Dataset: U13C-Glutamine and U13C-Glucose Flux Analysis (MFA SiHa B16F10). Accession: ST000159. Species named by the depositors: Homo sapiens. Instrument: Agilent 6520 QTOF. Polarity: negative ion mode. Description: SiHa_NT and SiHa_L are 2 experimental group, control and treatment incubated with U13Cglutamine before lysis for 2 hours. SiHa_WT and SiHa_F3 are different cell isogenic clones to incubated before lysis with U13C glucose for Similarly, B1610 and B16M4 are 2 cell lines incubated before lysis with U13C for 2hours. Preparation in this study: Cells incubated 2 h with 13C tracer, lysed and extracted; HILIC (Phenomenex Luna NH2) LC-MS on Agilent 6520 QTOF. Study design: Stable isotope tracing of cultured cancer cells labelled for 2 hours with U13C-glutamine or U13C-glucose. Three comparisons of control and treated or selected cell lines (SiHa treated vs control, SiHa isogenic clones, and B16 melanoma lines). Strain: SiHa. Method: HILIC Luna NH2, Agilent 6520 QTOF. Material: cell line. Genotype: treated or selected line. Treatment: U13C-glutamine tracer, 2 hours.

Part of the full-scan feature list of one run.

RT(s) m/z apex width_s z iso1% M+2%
15 286.913 1.8e3 9 - - -
16 249.034 1.9e3 18 - - -
21 289.057 2.3e3 9 - - -
26 174.057 1.4e3 11 - - -
27 233.048 2.1e3 11 - - -
27 257.923 1.3e3 29 - - -
29 291.102 1.0e3 7 - - -
31 272.104 1.1e3 32 - - -
32 409.242 1.0e3 32 - - -
33 330.916 1.1e3 60 - - -
37 194.937 3.2e3 135 - - -
37 261.057 1.2e3 27 - - -
37 234.924 1.2e3 15 - - -
38 249.033 1.7e3 9 - - -
38 233.925 1.2e3 45 - - -
39 312.903 1.2e3 9 - - -
41 285.045 2.1e3 52 - - -
42 465.159 1.4e3 17 - - -
43 176.929 1.3e3 39 - - -
43 209.068 1.3e3 93 - - -
43 274.879 1.2e3 39 - - -
45 318.887 1.1e3 83 - - -
47 958.972 9.6e2 57 - - -
48 352.859 1.0e3 12 - - -
51 474.840 9.7e2 35 - - -
52 286.911 2.0e3 93 - - -
54 171.137 1.1e3 51 - - -
55 249.031 2.1e3 19 - - -
55 272.100 1.3e3 44 - - -
55 380.907 1.2e3 6 - - -
58 291.099 1.1e3 28 - - -
59 261.057 1.3e3 50 - - -
62 212.077 9.6e2 22 - - -
64 352.857 1.0e3 44 - - -
65 465.166 1.7e3 7 - - -
69 249.035 1.7e3 9 - - -
69 465.156 1.4e3 4 - - -
71 257.927 1.2e3 12 - - -
71 209.070 1.1e3 9 - - -
72 325.030 1.7e3 101 - - -
72 235.181 1.2e3 65 - - -
73 380.906 1.1e3 15 - - -
76 249.033 2.1e3 28 - - -
77 474.841 9.6e2 23 - - -
79 312.904 1.3e3 9 - - -
81 257.924 1.4e3 55 - - -
81 254.905 1.3e3 59 - - -
83 332.270 1.2e3 83 - - -
84 210.927 2.8e3 53 - - -
85 442.131 9.9e2 17 - - -
90 334.145 1.0e3 19 - - -
93 297.029 1.4e3 13 - - -
93 270.880 9.9e2 32 - - -
94 255.233 2.7e3 42 - - -
94 396.861 1.7e3 15 1 33 -
94 443.131 1.6e3 62 - - -
94 409.241 1.2e3 34 - - -
97 465.162 1.7e3 20 - - -
100 389.308 1.7e3 30 - - -
101 208.071 2.7e3 94 - - -
101 380.902 1.4e3 42 - - -
101 312.906 1.4e3 70 1 32 -
102 291.095 1.2e3 9 - - -
103 358.880 1.1e3 48 - - -
105 327.025 9.6e2 9 - - -
106 784.664 1.2e3 22 1 56 -
107 330.919 1.1e3 27 - - -
108 332.265 1.1e3 7 - - -
111 249.036 2.6e3 29 - - -
111 248.044 1.2e3 8 - - -
112 209.068 1.1e3 29 - - -
113 210.925 1.8e3 7 - - -
113 250.073 9.7e2 6 - - -
114 361.191 1.5e3 39 - - -
114 277.121 1.1e3 11 - - -
114 489.286 1.1e3 12 - - -
114 404.227 1.0e3 8 - - -
115 194.940 3.1e3 6 - - -
115 345.091 2.7e3 9 - - -
115 331.106 1.6e3 17 - - -
115 288.067 1.6e3 15 - - -
115 448.262 1.2e3 9 - - -
115 175.163 1.0e3 39 - - -
115 459.298 9.9e2 8 - - -
116 275.108 2.5e3 6 - - -
116 274.053 2.1e3 20 - - -
116 233.050 2.1e3 9 - - -
116 327.020 1.9e3 17 - - -
116 291.100 1.5e3 25 - - -
116 364.890 1.1e3 18 - - -
116 377.188 1.1e3 18 - - -
116 214.913 1.0e3 16 - - -
117 155.947 3.2e3 32 - - -
117 263.014 1.4e3 8 - - -
117 339.037 1.3e3 17 - - -
117 98.954 1.3e3 9 - - -
117 347.094 1.2e3 18 - - -
117 306.072 1.2e3 32 - - -
117 361.188 1.1e3 21 - - -
117 332.096 1.1e3 21 - - -
117 388.137 1.0e3 6 - - -
118 275.106 2.4e3 48 - - -
118 210.929 2.0e3 14 - - -
118 288.909 2.0e3 22 - - -
118 318.150 1.4e3 25 - - -
118 254.907 1.3e3 36 - - -
118 389.120 1.3e3 24 - - -
118 330.081 1.2e3 14 - - -
118 312.986 1.1e3 16 - - -
118 202.054 1.1e3 44 - - -
118 196.992 1.1e3 20 - - -
119 334.145 1.4e3 14 - - -
119 294.893 1.2e3 11 - - -
119 329.093 1.0e3 19 - - -
120 345.089 2.4e3 20 - - -
120 339.033 1.4e3 21 - - -
120 433.287 1.4e3 9 - - -
120 134.973 1.2e3 30 - - -
120 61.989 1.1e3 13 - - -
120 304.167 1.1e3 35 - - -
120 138.938 1.0e3 34 - - -
120 234.078 9.6e2 12 - - -
121 263.104 1.2e3 11 - - -
121 294.890 1.1e3 15 - - -
123 432.262 1.8e3 36 - - -
123 304.063 1.6e3 27 - - -
123 176.930 1.2e3 37 - - -
123 607.379 1.1e3 37 - - -
123 293.892 1.0e3 17 - - -
123 418.240 9.7e2 10 - - -
124 233.924 2.3e3 19 - - -
124 289.078 1.7e3 8 - - -
124 263.007 1.4e3 5 - - -
125 254.960 1.6e3 25 - - -
125 288.070 1.2e3 6 - - -
125 235.112 9.6e2 31 - - -
127 475.288 1.6e3 26 - - -
128 174.059 2.1e3 26 - - -
128 261.126 1.1e3 26 - - -
129 318.147 1.5e3 14 - - -
129 448.263 1.3e3 18 - - -
129 581.356 1.1e3 20 - - -
129 418.246 1.1e3 13 - - -
129 277.119 9.7e2 13 - - -
130 211.074 1.2e3 14 - - -
131 405.166 2.5e3 13 - - -
131 433.279 1.3e3 13 - - -
131 695.316 1.3e3 28 - - -
132 192.069 1.5e3 52 - - -
132 489.293 1.1e3 10 - - -
133 168.963 2.6e3 27 1 16 -
133 581.363 1.0e3 12 - - -
134 461.288 1.2e3 18 - - -
134 404.230 1.1e3 30 - - -
134 449.173 1.1e3 21 - - -
135 447.274 1.7e3 23 - - -
135 416.269 1.4e3 29 - - -
136 582.365 2.1e3 23 1 36 52
136 165.040 1.3e3 10 - - -
137 206.163 1.1e3 29 - - -
137 232.061 9.7e2 16 - - -
138 413.197 2.0e3 29 - - -
138 447.193 2.0e3 26 - - -
138 265.108 1.1e3 10 - - -
139 475.307 1.4e3 12 - - -
140 219.045 2.8e3 76 - - -
140 174.058 1.2e3 19 - - -
140 261.127 1.2e3 19 - - -
141 219.175 2.2e3 26 - - -
141 279.124 1.3e3 12 - - -
141 372.139 1.3e3 13 - - -
141 785.668 1.3e3 21 - - -
141 148.995 1.1e3 15 - - -
142 449.178 1.2e3 8 - - -
142 635.214 1.0e3 18 1 62 -
143 421.144 1.6e3 27 - - -
143 152.931 1.2e3 21 - - -
143 846.657 1.2e3 26 1 58 53
143 409.240 1.1e3 9 - - -
143 810.682 1.1e3 24 - - -
144 203.053 2.1e3 52 - - -
144 784.666 2.0e3 22 - - -
144 820.640 1.4e3 48 1 67 68
144 445.363 1.1e3 14 - - -
145 405.300 2.3e3 22 - - -
145 123.012 1.5e3 21 - - -
145 461.356 1.3e3 17 - - -
146 150.934 1.6e3 24 - - -
146 479.179 1.4e3 10 - - -
146 315.083 1.0e3 7 - - -
147 389.307 2.5e3 17 - - -
147 793.309 1.6e3 18 1 71 -
147 477.349 1.5e3 11 - - -
147 686.602 1.2e3 17 - - -
147 630.526 1.1e3 15 1 42 -
148 336.327 2.3e3 13 1 34 -
148 677.547 2.0e3 14 1 57 -
148 417.325 1.1e3 11 - - -
148 181.193 1.1e3 14 - - -
149 653.534 2.7e3 19 1 56 -
149 656.547 2.6e3 18 1 47 26
149 329.287 1.3e3 18 - - -
149 682.576 1.1e3 18 1 64 -
149 713.594 1.1e3 17 1 68 100
150 641.572 3.1e3 13 - - -
150 701.587 2.8e3 14 1 56 37
150 401.326 1.7e3 16 1 36 -
150 617.481 1.6e3 12 1 53 37
150 635.207 1.2e3 25 - - -
151 297.047 2.5e3 13 - - -
151 212.079 2.2e3 14 - - -
151 684.598 1.8e3 20 - - -
151 473.380 1.4e3 20 - - -
151 286.100 1.1e3 19 - - -
151 256.234 1.0e3 22 - - -
152 552.340 3.0e3 15 1 48 -
152 149.005 2.4e3 11 - - -
152 479.174 2.0e3 9 1 41 -
152 91.023 1.6e3 11 - - -
152 679.545 1.6e3 19 1 51 -
152 611.361 1.5e3 8 1 57 -
152 345.281 1.4e3 19 - - -
152 643.570 1.2e3 16 1 38 -
152 303.077 1.1e3 6 - - -
153 93.035 3.5e3 12 - - -
153 359.118 2.0e3 11 - - -
153 533.390 1.7e3 7 1 54 -
153 642.573 1.7e3 16 - - -
153 143.106 1.5e3 25 - - -
153 727.994 1.4e3 18 - - -
153 171.135 1.3e3 21 - - -
153 466.166 1.2e3 9 - - -
153 316.113 1.1e3 12 - - -
154 235.180 3.4e3 11 - - -
154 233.154 2.6e3 10 - - -
154 940.000 1.2e3 16 - - -
154 958.972 1.1e3 29 - - -
154 171.139 1.1e3 22 - - -
155 278.175 2.5e3 11 - - -
155 345.120 1.0e3 12 - - -
156 578.352 9.7e2 11 - - -
157 492.342 1.6e3 16 1 41 -
157 602.343 1.5e3 14 1 46 -
157 564.349 1.4e3 15 1 37 -
157 538.343 1.4e3 9 1 53 -
157 628.355 1.1e3 12 - - -
158 508.340 2.3e3 15 - - -
158 480.310 2.1e3 16 1 38 -
158 558.324 1.1e3 4 - - -
158 590.321 1.0e3 13 - - -
159 982.998 2.5e3 48 - - -
159 967.999 1.4e3 16 - - -
159 506.330 1.3e3 11 - - -
159 596.387 1.2e3 6 - - -
160 566.360 3.1e3 16 1 51 93
160 540.342 2.0e3 15 1 41 -
160 409.239 1.9e3 14 - - -
160 437.266 1.7e3 15 - - -
160 435.251 1.4e3 15 - - -
160 944.946 1.2e3 13 - - -
160 604.356 1.1e3 12 - - -
160 618.346 1.0e3 9 1 53 -
161 594.377 2.6e3 10 1 32 -
161 409.236 1.9e3 10 - - -
161 134.047 1.6e3 15 - - -
161 994.937 1.5e3 17 - - -
161 558.331 1.3e3 11 - - -
161 356.106 1.1e3 10 - - -
162 538.350 1.6e3 14 - - -
162 557.328 1.5e3 16 - - -
162 592.365 1.0e3 10 - - -
163 494.348 1.5e3 12 - - -
163 372.148 1.4e3 18 - - -
163 731.533 1.2e3 16 - - -
163 150.934 1.1e3 17 - - -
163 360.009 1.0e3 10 - - -
163 608.392 1.0e3 14 1 58 -
164 484.128 1.1e3 7 - - -
164 258.923 1.1e3 7 - - -
166 292.890 1.6e3 15 - - -
166 319.005 1.1e3 22 - - -
167 258.922 1.5e3 20 - - -
167 472.095 1.5e3 18 - - -
168 374.140 1.5e3 18 - - -
168 199.170 1.0e3 11 - - -
169 473.095 2.3e3 29 1 30 -
169 362.013 1.4e3 17 - - -
170 336.898 1.1e3 47 - - -
170 558.175 1.0e3 16 - - -
170 375.140 9.7e2 14 - - -
172 218.044 1.1e3 27 - - -
173 363.020 2.5e3 53 - - -
174 223.031 1.0e3 9 - - -
176 424.231 2.1e3 15 - - -
176 659.512 1.7e3 22 - - -
176 335.225 1.1e3 14 - - -
177 433.137 1.6e3 12 1 36 -
177 425.252 1.0e3 17 - - -
177 839.489 9.8e2 16 - - -
178 736.532 2.0e3 27 - - -
178 746.545 1.6e3 21 - - -
178 792.492 1.6e3 18 - - -
178 373.141 9.6e2 15 - - -
179 841.505 2.5e3 18 1 48 -
179 284.045 2.0e3 6 - - -
179 719.530 1.8e3 20 - - -
179 842.503 1.4e3 9 - - -
179 546.175 1.3e3 8 - - -
179 381.235 1.2e3 15 - - -
179 351.221 1.1e3 10 - - -
179 243.063 1.1e3 30 - - -
180 395.251 1.4e3 13 - - -
180 910.565 1.2e3 21 - - -
180 153.016 9.6e2 59 - - -
181 817.502 3.3e3 19 - - -
181 791.487 3.1e3 18 - - -
181 772.565 1.2e3 9 - - -
181 249.076 1.0e3 6 - - -
182 211.075 1.7e3 9 - - -
182 463.292 1.6e3 19 - - -
182 321.207 1.2e3 12 - - -
182 337.206 1.2e3 16 - - -
182 341.122 1.1e3 35 - - -
183 745.544 3.3e3 20 - - -
183 429.081 3.2e3 16 1 43 -
183 614.454 2.5e3 24 - - -
183 588.439 1.9e3 22 - - -
183 685.528 1.6e3 23 1 50 -
183 250.145 1.4e3 14 - - -
184 771.559 2.5e3 13 - - -
184 818.510 2.1e3 16 - - -
184 353.200 1.4e3 17 - - -
184 737.531 1.3e3 15 - - -
185 307.193 1.8e3 15 - - -
185 280.982 1.7e3 27 - - -
185 720.526 1.3e3 20 - - -
185 397.226 1.1e3 18 - - -
185 239.071 1.1e3 6 - - -
186 309.176 1.9e3 17 - - -
186 526.293 1.2e3 18 - - -
186 615.455 1.1e3 23 - - -
186 267.035 1.1e3 7 - - -
186 501.282 1.0e3 17 - - -
187 793.500 3.3e3 18 1 51 -
187 762.551 2.0e3 18 - - -
187 501.278 1.2e3 18 - - -
188 795.519 2.7e3 31 - - -
188 279.162 1.9e3 13 1 25 -
188 493.343 1.9e3 12 1 41 -
188 413.131 1.5e3 36 - - -
188 524.278 1.5e3 14 1 44 -
188 263.097 1.5e3 27 - - -
188 694.501 1.2e3 26 - - -
188 267.144 1.1e3 20 - - -
189 464.312 3.4e3 18 - - -
189 660.842 1.7e3 13 1 32 69
189 498.264 1.2e3 18 - - -
189 810.531 1.1e3 17 - - -
190 436.283 3.2e3 18 1 33 -
190 462.300 1.7e3 19 - - -
190 554.158 1.4e3 40 - - -
190 602.453 9.7e2 13 - - -
191 422.323 1.4e3 13 - - -
191 247.057 1.3e3 7 - - -
191 177.040 1.0e3 16 - - -
192 500.277 3.1e3 18 - - -
192 749.551 1.8e3 23 - - -
192 886.560 1.7e3 16 1 52 -
192 415.143 1.0e3 37 - - -
193 796.524 1.5e3 32 - - -
193 452.277 1.5e3 20 - - -
193 205.052 1.4e3 25 - - -
193 292.891 1.3e3 31 - - -
194 555.156 3.0e3 42 - - -
194 837.545 2.4e3 11 - - -
194 218.039 1.4e3 25 - - -
194 432.276 1.0e3 22 - - -
195 298.989 2.3e3 63 - - -
195 848.549 1.8e3 23 - - -
195 471.081 1.7e3 49 - - -
195 360.008 1.3e3 43 - - -
195 177.043 1.2e3 26 - - -
195 472.095 1.1e3 28 - - -
195 187.041 1.1e3 50 - - -
195 338.114 1.1e3 43 - - -
195 786.527 1.0e3 29 1 50 -
196 772.525 1.9e3 26 - - -
196 118.980 1.6e3 51 - - -
196 358.956 1.5e3 50 - - -
197 556.170 2.6e3 32 - - -
197 823.543 2.0e3 31 - - -
198 282.033 3.0e3 82 - - -
198 280.980 1.9e3 36 - - -
199 388.251 1.9e3 18 - - -
199 798.536 1.7e3 31 - - -
199 309.099 1.3e3 34 - - -
199 286.046 1.2e3 89 - - -
199 720.514 1.1e3 9 - - -
200 148.991 2.2e3 62 - - -
200 847.547 1.9e3 29 - - -
